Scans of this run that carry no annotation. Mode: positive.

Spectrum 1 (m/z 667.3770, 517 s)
(89.060,36)
(165.090,38)
(204.084,41)
(216.196,42)
(265.126,65)
(286.141,38)
(352.270,33)
(354.119,38)
(389.265,36)
(446.979,100)
(458.236,44)
(470.256,31)
(504.243,42)
(526.230,31)
(547.275,31)
(554.416,31)
(650.323,72)
(650.413,34)

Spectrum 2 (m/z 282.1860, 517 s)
(95.088,17)
(108.095,10)
(134.092,10)
(135.118,11)
(152.056,12)
(169.106,11)
(181.076,12)
(209.092,11)
(211.137,27)
(224.143,12)
(238.091,11)
(251.079,18)
(251.095,100)
(264.187,12)
(265.160,18)
(266.098,14)
(266.116,85)
(282.185,22)

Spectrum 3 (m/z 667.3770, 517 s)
(121.063,63)
(207.070,90)
(339.207,77)
(343.148,100)
(353.186,63)
(390.265,65)
(399.139,69)
(449.101,69)
(464.685,62)
(518.764,85)
(518.779,71)
(572.303,98)
(586.932,96)
(620.231,69)
(622.756,88)
(626.354,63)
(632.386,73)
(649.373,67)

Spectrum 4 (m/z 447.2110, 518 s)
(105.070,6)
(124.995,6)
(151.113,6)
(191.111,8)
(192.109,6)
(221.076,22)
(221.087,16)
(249.118,5)
(249.149,100)
(257.124,10)
(263.192,7)
(303.172,7)
(365.141,5)
(365.165,9)
(389.192,46)
(389.209,7)
(390.195,6)
(411.340,7)

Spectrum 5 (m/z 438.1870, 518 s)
(105.068,57)
(136.130,62)
(139.113,59)
(155.077,100)
(170.115,39)
(173.099,39)
(188.114,49)
(192.180,47)
(222.152,38)
(270.094,36)
(273.195,64)
(335.141,49)
(339.170,36)
(378.224,50)
(393.219,43)
(398.234,43)
(419.233,42)
(421.278,65)

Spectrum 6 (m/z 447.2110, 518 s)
(105.065,10)
(105.073,36)
(113.068,9)
(127.049,9)
(133.068,9)
(161.099,11)
(169.114,10)
(169.122,12)
(205.115,9)
(221.077,41)
(249.149,100)
(250.147,9)
(321.174,9)
(331.208,12)
(389.200,65)
(390.197,22)
(391.450,10)
(404.120,12)

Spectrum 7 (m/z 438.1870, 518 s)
(79.020,35)
(89.064,31)
(105.079,52)
(109.102,100)
(119.088,63)
(169.098,48)
(207.104,34)
(217.167,41)
(224.157,53)
(264.181,33)
(267.180,41)
(273.137,60)
(278.164,56)
(298.070,45)
(311.267,37)
(320.146,36)
(357.148,44)
(421.316,52)

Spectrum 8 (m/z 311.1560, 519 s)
(100.105,25)
(107.084,27)
(121.067,27)
(121.101,38)
(133.068,22)
(135.122,40)
(137.103,29)
(149.129,75)
(170.132,28)
(179.102,23)
(191.138,100)
(191.147,56)
(199.104,22)
(200.122,27)
(252.087,23)
(279.154,25)
(282.068,29)
(294.230,48)

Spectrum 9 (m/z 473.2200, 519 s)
(139.123,100)
(247.170,39)
(248.131,34)
(268.262,52)
(277.151,71)
(325.175,42)
(331.167,47)
(351.118,45)
(351.134,49)
(363.156,76)
(366.341,42)
(372.187,53)
(384.155,35)
(413.255,47)
(415.201,33)
(427.213,44)
(427.271,39)
(433.168,40)

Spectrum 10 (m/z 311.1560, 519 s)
(57.075,33)
(105.069,64)
(109.097,46)
(124.085,35)
(135.123,88)
(137.063,32)
(145.099,57)
(152.148,81)
(163.110,62)
(177.032,100)
(180.139,49)
(207.187,40)
(215.156,41)
(219.136,49)
(251.165,56)
(270.206,33)
(281.041,41)
(281.055,46)

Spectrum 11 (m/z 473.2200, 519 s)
(95.087,18)
(109.109,19)
(134.085,39)
(166.082,39)
(173.064,18)
(175.118,23)
(191.151,24)
(199.119,29)
(212.083,21)
(227.100,22)
(341.143,23)
(341.276,20)
(351.093,34)
(374.198,47)
(392.115,31)
(438.336,19)
(456.230,20)
(473.214,100)

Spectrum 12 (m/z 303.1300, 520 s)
(77.039,8)
(91.056,4)
(97.102,7)
(105.033,37)
(105.073,3)
(121.110,5)
(123.083,11)
(135.126,3)
(145.064,10)
(159.115,5)
(165.093,100)
(166.092,4)
(173.061,95)
(174.064,13)
(211.125,4)
(243.144,10)

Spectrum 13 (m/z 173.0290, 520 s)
(65.030,4)
(77.037,60)
(77.044,21)
(91.053,6)
(105.036,100)
(105.067,3)
(115.058,21)
(116.059,4)
(117.068,8)
(127.053,3)
(128.061,16)
(129.067,4)
(132.003,4)
(132.056,7)
(133.062,3)
(141.072,3)
(158.098,4)

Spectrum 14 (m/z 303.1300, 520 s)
(69.071,5)
(77.044,7)
(97.101,16)
(105.033,43)
(105.041,7)
(117.078,8)
(140.002,4)
(145.066,8)
(159.078,6)
(165.093,100)
(166.095,8)
(171.075,5)
(173.061,91)
(174.064,7)
(207.123,5)
(243.135,6)
(243.144,4)
(268.218,4)

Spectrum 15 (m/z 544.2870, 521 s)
(101.079,18)
(129.061,12)
(156.137,8)
(203.056,9)
(234.116,17)
(285.193,9)
(290.089,53)
(349.177,15)
(353.249,10)
(364.253,39)
(364.273,9)
(379.179,9)
(382.238,20)
(382.262,100)
(399.749,9)
(487.293,16)
(503.257,9)
(509.283,10)

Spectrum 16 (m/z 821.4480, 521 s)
(151.115,1)
(299.212,1)
(396.136,1)
(400.321,1)
(401.700,1)
(435.505,1)
(480.231,1)
(500.322,1)
(611.241,1)
(628.340,1)
(660.674,1)
(665.452,1)
(687.331,1)
(715.309,1)
(757.442,1)
(804.433,1)
(807.259,1)
(821.453,100)

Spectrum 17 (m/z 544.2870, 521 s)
(175.118,13)
(225.079,15)
(247.134,26)
(259.123,12)
(290.084,38)
(290.105,26)
(305.147,20)
(332.019,13)
(337.132,12)
(338.286,23)
(349.208,12)
(358.223,23)
(382.257,100)
(383.269,21)
(405.224,20)
(405.283,16)
(417.216,27)
(447.247,21)

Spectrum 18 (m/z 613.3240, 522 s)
(125.066,32)
(177.133,35)
(182.047,42)
(263.136,32)
(278.125,35)
(336.135,37)
(483.254,46)
(514.235,33)
(516.344,65)
(542.295,30)
(573.315,37)
(581.810,55)
(582.333,53)
(584.330,100)
(584.800,96)
(592.304,36)
(592.323,92)
(599.125,58)

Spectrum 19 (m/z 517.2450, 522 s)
(89.065,51)
(123.058,40)
(125.892,63)
(257.155,75)
(269.109,38)
(308.148,100)
(310.245,51)
(318.162,51)
(329.171,55)
(336.219,40)
(353.191,49)
(355.100,45)
(446.239,45)
(471.244,43)
(476.207,42)
(480.107,43)
(500.229,58)
(517.242,65)

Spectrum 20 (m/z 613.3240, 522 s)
(144.080,39)
(151.042,55)
(177.110,46)
(322.082,56)
(331.098,70)
(472.429,47)
(508.300,33)
(517.358,75)
(521.417,35)
(570.292,40)
(581.318,40)
(581.807,62)
(584.304,100)
(584.330,60)
(584.810,60)
(592.302,93)
(596.311,35)
(596.407,43)

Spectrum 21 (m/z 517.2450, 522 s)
(112.057,33)
(121.074,68)
(189.091,14)
(193.083,13)
(203.147,13)
(290.210,14)
(292.105,19)
(369.116,13)
(375.139,16)
(395.167,15)
(470.309,13)
(477.260,31)
(482.331,13)
(491.993,18)
(501.429,15)
(504.616,13)
(513.423,18)
(517.249,100)

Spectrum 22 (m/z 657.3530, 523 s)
(205.099,79)
(227.188,51)
(238.121,48)
(269.141,36)
(280.153,63)
(367.189,40)
(370.101,38)
(421.194,47)
(493.262,45)
(496.757,59)
(497.266,64)
(530.214,38)
(580.785,37)
(587.390,100)
(593.319,40)
(609.334,41)
(612.378,45)
(616.012,44)

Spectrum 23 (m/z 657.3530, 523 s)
(116.946,10)
(229.043,10)
(269.158,15)
(305.129,12)
(307.129,29)
(337.221,12)
(338.271,9)
(368.081,14)
(374.179,10)
(480.208,19)
(491.964,10)
(492.278,14)
(495.207,9)
(622.601,9)
(628.341,15)
(628.827,14)
(636.320,11)
(657.353,100)

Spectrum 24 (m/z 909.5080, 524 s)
(203.183,2)
(208.076,2)
(278.182,2)
(375.301,2)
(425.330,2)
(469.255,3)
(516.799,5)
(526.760,2)
(529.080,2)
(532.277,3)
(567.080,3)
(629.127,2)
(714.278,2)
(818.892,3)
(849.385,2)
(868.337,2)
(892.298,3)
(909.514,100)

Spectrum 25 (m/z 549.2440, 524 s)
(149.030,25)
(203.164,22)
(238.118,17)
(259.101,18)
(344.142,18)
(352.219,18)
(353.067,22)
(482.231,17)
(482.725,26)
(482.742,19)
(504.253,88)
(519.291,20)
(526.159,19)
(526.248,60)
(526.268,97)
(526.764,100)
(527.263,65)
(532.281,31)

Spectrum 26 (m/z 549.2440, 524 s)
(230.097,10)
(233.074,9)
(267.122,16)
(277.097,9)
(347.137,9)
(359.220,12)
(416.202,12)
(423.986,8)
(482.230,17)
(504.245,9)
(504.745,30)
(505.044,8)
(509.320,16)
(518.766,10)
(526.256,100)
(526.752,57)
(526.768,16)
(527.270,10)

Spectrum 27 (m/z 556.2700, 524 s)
(95.093,51)
(105.076,41)
(113.103,40)
(115.967,57)
(207.062,51)
(256.254,53)
(279.105,46)
(291.217,65)
(308.240,75)
(315.107,44)
(373.180,41)
(457.312,87)
(498.276,49)
(525.321,43)
(526.257,84)
(533.750,100)
(534.262,100)
(538.312,41)

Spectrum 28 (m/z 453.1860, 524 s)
(80.951,15)
(155.032,22)
(199.174,16)
(311.280,33)
(312.242,16)
(325.267,24)
(327.132,16)
(337.171,22)
(360.704,16)
(372.192,39)
(379.173,100)
(379.195,26)
(381.288,15)
(390.217,26)
(395.256,19)
(413.212,36)
(418.291,21)
(422.847,15)

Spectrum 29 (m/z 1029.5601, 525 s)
(235.168,5)
(357.214,6)
(505.825,6)
(541.970,5)
(574.275,4)
(614.301,4)
(722.276,9)
(761.455,6)
(793.522,5)
(884.555,6)
(892.371,6)
(971.406,12)
(1011.357,4)
(1011.918,5)
(1015.415,4)
(1020.517,8)
(1024.242,5)
(1029.572,100)

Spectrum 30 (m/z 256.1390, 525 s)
(95.087,45)
(117.060,20)
(133.108,18)
(155.096,13)
(181.087,20)
(196.124,18)
(198.098,19)
(200.109,77)
(201.100,17)
(209.122,26)
(212.107,13)
(214.118,37)
(214.129,100)
(222.125,18)
(222.144,12)
(227.126,13)
(238.163,73)
(240.094,14)

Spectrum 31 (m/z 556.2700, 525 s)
(59.051,38)
(102.070,49)
(112.053,45)
(134.073,41)
(166.129,55)
(179.114,63)
(185.128,50)
(195.113,38)
(206.124,66)
(284.137,60)
(408.239,86)
(446.665,100)
(515.264,74)
(516.046,47)
(516.325,44)
(526.253,86)
(533.745,50)
(539.329,67)

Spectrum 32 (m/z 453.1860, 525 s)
(109.101,66)
(185.140,30)
(232.110,45)
(253.104,38)
(255.240,30)
(257.121,32)
(268.002,36)
(288.122,27)
(295.162,30)
(301.075,27)
(319.159,32)
(321.254,24)
(379.162,32)
(379.178,68)
(380.185,43)
(394.076,37)
(394.298,35)
(413.188,100)

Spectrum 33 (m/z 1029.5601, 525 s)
(133.085,5)
(189.169,5)
(508.759,5)
(571.246,4)
(587.268,13)
(672.361,5)
(673.218,6)
(744.099,9)
(786.335,6)
(796.309,5)
(808.021,10)
(847.108,5)
(875.479,6)
(895.348,6)
(931.138,6)
(949.181,8)
(1022.377,5)
(1029.548,100)

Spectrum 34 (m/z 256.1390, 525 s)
(73.015,17)
(77.008,17)
(79.056,26)
(109.103,37)
(125.024,25)
(128.066,18)
(145.102,21)
(173.083,24)
(186.086,18)
(195.115,23)
(197.130,17)
(200.106,86)
(200.116,25)
(213.155,42)
(214.118,60)
(214.133,78)
(238.162,100)
(239.161,29)

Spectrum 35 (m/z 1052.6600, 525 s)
(175.117,2)
(266.169,3)
(269.149,3)
(430.261,2)
(466.269,2)
(471.830,3)
(683.412,3)
(713.306,2)
(724.996,2)
(737.365,2)
(753.505,3)
(898.835,3)
(948.589,2)
(971.077,3)
(1028.457,2)
(1036.627,5)
(1037.613,3)
(1052.645,100)

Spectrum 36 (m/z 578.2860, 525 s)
(134.067,51)
(149.034,59)
(167.056,53)
(171.110,95)
(180.144,42)
(305.107,50)
(323.149,100)
(343.137,67)
(373.174,43)
(406.176,49)
(425.719,50)
(482.756,80)
(534.759,47)
(537.283,55)
(540.306,57)
(540.804,53)
(547.296,46)
(556.264,91)

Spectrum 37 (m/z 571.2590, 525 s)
(133.086,14)
(233.071,23)
(335.138,12)
(353.145,13)
(439.243,13)
(454.182,15)
(462.653,14)
(525.265,16)
(525.328,34)
(526.253,27)
(528.433,17)
(548.265,79)
(548.287,29)
(548.773,100)
(549.263,18)
(549.285,25)
(549.791,16)
(571.260,25)

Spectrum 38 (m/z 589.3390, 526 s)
(139.082,56)
(219.141,56)
(278.121,57)
(279.111,57)
(363.179,38)
(365.195,56)
(371.834,60)
(436.269,36)
(458.281,40)
(475.098,55)
(481.119,45)
(501.295,47)
(508.992,63)
(529.324,57)
(543.152,46)
(559.277,100)
(559.303,70)
(572.405,75)

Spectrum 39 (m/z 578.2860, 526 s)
(111.069,40)
(268.131,39)
(299.069,31)
(301.068,41)
(311.227,34)
(315.872,51)
(325.942,30)
(337.178,30)
(350.173,41)
(380.245,32)
(419.263,35)
(464.764,34)
(467.167,32)
(516.260,72)
(538.283,53)
(548.270,100)
(556.263,34)
(560.357,32)

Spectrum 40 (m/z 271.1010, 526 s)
(77.043,6)
(95.086,4)
(105.034,66)
(115.054,5)
(117.071,4)
(117.077,4)
(123.084,7)
(145.064,16)
(173.060,100)
(174.066,4)
(225.069,7)
(225.078,6)
(226.084,5)
(239.090,8)
(254.125,5)

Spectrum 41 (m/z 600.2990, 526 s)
(133.084,22)
(134.075,18)
(139.070,19)
(177.114,21)
(207.068,22)
(213.119,24)
(296.344,21)
(305.088,40)
(305.101,100)
(334.198,20)
(339.152,25)
(344.143,30)
(481.166,26)
(500.224,23)
(548.794,21)
(559.332,19)
(570.280,36)
(572.655,31)

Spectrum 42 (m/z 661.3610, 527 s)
(144.081,34)
(215.108,30)
(232.135,44)
(233.102,30)
(233.158,30)
(247.109,38)
(302.193,30)
(343.139,100)
(431.215,48)
(437.174,38)
(532.384,32)
(557.335,33)
(576.290,60)
(578.044,34)
(579.198,32)
(620.382,64)
(643.414,37)
(661.351,37)

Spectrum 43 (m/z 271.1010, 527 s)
(77.039,8)
(105.034,75)
(117.072,10)
(123.080,6)
(145.065,9)
(145.073,5)
(153.075,3)
(173.060,100)
(174.064,7)
(174.074,4)
(211.065,8)
(225.072,21)
(225.085,6)
(227.085,6)
(239.090,12)
(240.099,6)
(241.099,3)
(254.111,3)

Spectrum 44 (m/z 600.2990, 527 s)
(111.123,25)
(147.086,24)
(203.153,22)
(317.217,22)
(332.160,37)
(373.223,43)
(399.189,22)
(412.095,30)
(519.106,25)
(519.285,38)
(540.278,31)
(556.271,23)
(560.253,35)
(564.140,34)
(564.307,100)
(570.280,71)
(570.785,41)
(578.273,47)

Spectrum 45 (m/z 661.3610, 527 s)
(80.955,19)
(105.067,29)
(144.081,13)
(147.119,17)
(155.113,15)
(263.135,27)
(328.234,21)
(343.117,27)
(343.139,92)
(357.182,14)
(385.236,12)
(415.937,19)
(460.163,14)
(474.363,14)
(612.644,13)
(621.082,16)
(627.834,14)
(661.354,100)

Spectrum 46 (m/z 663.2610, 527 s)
(135.053,17)
(141.092,8)
(148.088,11)
(267.152,10)
(343.125,87)
(343.142,100)
(419.228,12)
(452.114,8)
(456.066,13)
(464.779,8)
(469.500,7)
(519.149,7)
(558.203,7)
(565.283,8)
(582.345,9)
(617.142,11)
(653.897,7)
(655.317,14)

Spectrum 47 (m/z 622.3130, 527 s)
(117.096,29)
(177.119,72)
(208.081,32)
(229.174,29)
(234.101,39)
(305.105,60)
(417.087,60)
(448.721,28)
(461.237,29)
(492.128,28)
(531.262,37)
(540.234,29)
(558.415,34)
(564.281,36)
(581.826,34)
(592.305,100)
(600.780,40)
(612.339,88)

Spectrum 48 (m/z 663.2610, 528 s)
(121.102,3)
(343.135,100)
(343.151,23)
(344.145,18)
(407.179,5)
(421.093,7)
(439.161,4)
(461.957,7)
(484.276,12)
(550.218,3)
(563.311,3)
(564.320,4)
(565.337,7)
(574.289,4)
(594.316,4)
(617.362,5)
(618.247,5)
(653.793,3)

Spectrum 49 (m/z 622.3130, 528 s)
(87.042,60)
(105.067,48)
(112.057,37)
(178.107,77)
(265.115,71)
(374.301,51)
(447.157,57)
(491.214,67)
(491.700,75)
(521.965,85)
(533.316,44)
(537.201,100)
(540.321,80)
(575.237,45)
(585.834,40)
(600.292,56)
(600.768,51)
(605.341,51)

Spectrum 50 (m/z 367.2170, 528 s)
(58.033,16)
(77.043,11)
(91.052,23)
(112.080,10)
(131.088,10)
(157.106,15)
(201.094,11)
(211.184,11)
(221.160,10)
(235.134,12)
(239.261,15)
(275.239,21)
(276.221,18)
(327.193,100)
(339.203,29)
(350.232,17)
(350.348,16)
(353.768,10)

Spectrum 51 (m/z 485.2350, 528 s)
(152.146,51)
(170.009,78)
(173.056,60)
(183.113,49)
(263.101,71)
(263.158,51)
(271.161,62)
(272.167,51)
(279.193,51)
(354.149,47)
(357.246,62)
(362.166,51)
(365.708,100)
(385.314,65)
(409.239,58)
(429.146,64)
(440.248,78)
(468.251,69)

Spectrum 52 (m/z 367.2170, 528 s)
(80.971,12)
(91.053,43)
(95.087,20)
(98.984,18)
(126.024,13)
(165.048,15)
(194.069,25)
(211.193,13)
(238.258,41)
(240.268,27)
(247.161,19)
(260.148,22)
(276.240,31)
(321.176,31)
(326.212,12)
(326.223,19)
(327.165,66)
(327.197,100)

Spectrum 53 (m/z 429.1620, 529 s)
(90.057,34)
(120.083,35)
(203.148,45)
(205.124,30)
(223.107,60)
(231.131,74)
(231.142,41)
(239.098,41)
(249.111,29)
(263.173,38)
(291.167,63)
(305.172,100)
(311.240,49)
(313.148,33)
(329.169,59)
(347.091,32)
(388.235,42)
(412.269,33)

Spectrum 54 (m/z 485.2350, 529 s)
(95.093,54)
(195.148,67)
(197.129,52)
(233.120,50)
(245.130,78)
(322.208,50)
(332.246,63)
(367.802,98)
(373.942,54)
(387.279,52)
(403.185,52)
(425.303,80)
(428.201,67)
(445.190,80)
(464.968,52)
(467.215,85)
(467.291,100)
(468.331,76)

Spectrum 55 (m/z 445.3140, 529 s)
(83.086,33)
(184.079,36)
(188.911,33)
(207.067,45)
(251.003,33)
(280.143,64)
(293.010,37)
(293.135,34)
(302.121,45)
(314.955,45)
(322.144,100)
(323.137,58)
(336.286,45)
(363.177,49)
(369.310,41)
(371.105,45)
(371.215,64)
(429.157,36)

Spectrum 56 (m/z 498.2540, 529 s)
(97.052,76)
(125.099,71)
(135.084,64)
(151.113,58)
(157.097,60)
(162.056,64)
(195.070,80)
(230.138,82)
(248.132,64)
(259.131,62)
(272.938,69)
(282.156,100)
(347.308,62)
(374.251,58)
(401.292,60)
(416.217,82)
(457.300,67)
(458.299,93)

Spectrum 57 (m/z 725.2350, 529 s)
(116.063,2)
(259.055,2)
(259.145,3)
(298.130,2)
(316.193,3)
(506.133,5)
(511.183,2)
(535.760,2)
(575.064,2)
(603.088,2)
(627.311,3)
(663.366,2)
(668.439,2)
(682.498,2)
(707.790,3)
(714.662,6)
(716.388,3)
(725.244,100)

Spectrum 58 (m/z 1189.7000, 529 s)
(227.109,2)
(537.331,3)
(633.360,2)
(790.536,3)
(849.741,2)
(963.362,2)
(1006.133,2)
(1079.128,7)
(1107.073,3)
(1132.541,3)
(1144.461,2)
(1144.573,3)
(1144.764,5)
(1154.540,2)
(1169.955,3)
(1171.462,2)
(1187.067,5)
(1189.688,100)

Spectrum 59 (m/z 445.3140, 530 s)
(85.039,47)
(95.085,36)
(100.119,60)
(131.089,40)
(137.095,100)
(221.088,41)
(247.129,64)
(247.720,36)
(260.141,74)
(278.249,46)
(322.136,62)
(323.137,85)
(327.288,54)
(331.201,75)
(363.166,56)
(365.097,37)
(399.315,36)
(440.901,67)

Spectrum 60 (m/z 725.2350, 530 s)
(118.092,3)
(133.090,5)
(171.039,3)
(391.214,3)
(453.110,2)
(472.172,2)
(534.673,3)
(601.969,3)
(602.958,3)
(604.679,6)
(635.419,3)
(667.363,2)
(676.721,2)
(684.322,4)
(708.857,4)
(714.874,3)
(721.452,14)
(725.244,100)

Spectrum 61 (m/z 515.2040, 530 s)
(123.076,62)
(144.110,64)
(149.026,52)
(267.147,100)
(328.167,56)
(341.794,53)
(353.041,45)
(354.088,44)
(361.225,48)
(364.269,53)
(392.163,62)
(407.169,56)
(425.691,44)
(429.265,52)
(451.190,75)
(455.197,59)
(470.240,58)
(474.208,44)

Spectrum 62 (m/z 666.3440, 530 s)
(142.088,19)
(231.125,16)
(315.160,19)
(340.192,20)
(347.036,51)
(363.101,20)
(377.207,18)
(507.229,18)
(544.322,23)
(553.282,20)
(624.277,27)
(626.323,33)
(636.319,34)
(636.346,20)
(636.837,52)
(644.827,27)
(648.011,18)
(666.339,100)

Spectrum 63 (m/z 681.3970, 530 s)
(140.099,28)
(210.183,37)
(255.135,24)
(393.122,37)
(439.352,62)
(494.085,22)
(495.353,19)
(503.348,20)
(524.289,22)
(582.220,19)
(636.245,22)
(650.851,23)
(655.346,28)
(657.396,26)
(658.331,100)
(658.865,28)
(659.337,26)
(663.316,25)

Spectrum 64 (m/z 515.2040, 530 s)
(107.095,26)
(151.080,56)
(206.055,33)
(209.057,27)
(215.146,36)
(237.136,26)
(279.132,33)
(292.141,27)
(324.154,60)
(327.208,33)
(392.735,74)
(429.245,32)
(431.158,33)
(440.034,30)
(468.246,26)
(475.272,46)
(477.282,41)
(498.191,100)

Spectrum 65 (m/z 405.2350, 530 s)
(93.071,19)
(109.103,13)
(123.118,17)
(135.125,25)
(160.115,14)
(214.157,12)
(244.049,13)
(259.182,13)
(261.118,15)
(279.118,15)
(317.233,19)
(317.249,100)
(318.250,23)
(347.210,15)
(350.366,16)
(369.204,18)
(387.252,47)
(388.245,22)

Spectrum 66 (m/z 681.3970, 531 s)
(137.065,22)
(244.108,18)
(326.044,18)
(331.187,18)
(358.153,35)
(399.150,20)
(399.197,36)
(534.768,20)
(544.619,21)
(595.103,39)
(637.343,27)
(641.339,22)
(651.375,22)
(658.337,100)
(658.832,74)
(658.864,75)
(659.333,31)
(659.352,21)

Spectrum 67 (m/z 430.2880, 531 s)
(79.053,14)
(112.078,14)
(123.049,29)
(129.024,15)
(140.072,70)
(145.106,17)
(158.083,100)
(169.129,20)
(176.096,24)
(240.084,13)
(280.269,15)
(291.168,18)
(315.181,17)
(346.666,16)
(371.193,16)
(389.238,15)
(412.298,40)
(412.318,14)

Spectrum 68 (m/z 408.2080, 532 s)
(267.120,32)
(268.124,5)
(292.153,5)
(352.175,6)
(367.153,100)
(368.155,11)

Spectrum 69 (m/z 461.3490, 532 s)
(72.084,15)
(147.114,12)
(150.031,10)
(209.157,12)
(220.102,13)
(248.165,11)
(263.175,13)
(264.966,25)
(269.201,12)
(291.158,15)
(296.331,100)
(313.357,18)
(320.164,13)
(379.111,15)
(380.107,22)
(381.096,10)
(417.320,22)
(420.207,11)

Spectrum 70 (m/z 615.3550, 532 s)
(177.120,100)
(228.069,63)
(238.104,59)
(241.141,61)
(274.117,57)
(278.095,55)
(300.728,57)
(343.128,78)
(362.138,69)
(367.147,67)
(390.332,82)
(392.721,55)
(429.208,53)
(446.298,100)
(506.262,57)
(561.310,67)
(574.256,67)
(603.651,53)

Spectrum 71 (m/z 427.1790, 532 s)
(81.072,6)
(97.067,6)
(123.123,7)
(173.132,7)
(295.120,6)
(313.132,13)
(327.140,17)
(328.146,5)
(328.236,7)
(330.184,6)
(345.158,100)
(346.159,19)
(367.155,6)
(382.239,5)
(386.220,7)
(386.236,12)
(387.213,8)
(409.174,5)

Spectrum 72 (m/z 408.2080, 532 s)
(267.123,22)
(367.153,100)
(368.153,9)
(368.169,4)

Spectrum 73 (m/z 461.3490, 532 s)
(124.994,32)
(155.153,62)
(202.083,54)
(231.137,36)
(252.973,54)
(264.962,34)
(266.984,44)
(285.089,50)
(291.152,45)
(296.319,32)
(296.331,80)
(297.337,45)
(349.202,31)
(361.132,37)
(379.113,100)
(380.111,85)
(381.112,32)
(443.320,38)

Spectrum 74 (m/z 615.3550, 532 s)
(83.087,14)
(207.107,14)
(208.137,33)
(265.134,13)
(273.100,13)
(334.148,37)
(355.119,21)
(369.152,46)
(392.268,14)
(437.282,15)
(501.973,20)
(518.802,23)
(572.305,16)
(574.320,20)
(584.210,15)
(589.339,16)
(606.834,31)
(615.349,100)

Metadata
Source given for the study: cover crops
Preparation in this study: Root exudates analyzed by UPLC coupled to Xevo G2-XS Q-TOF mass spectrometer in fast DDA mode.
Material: root exudate
Study: CoverCrop RootExudates LCMS/MS DDA
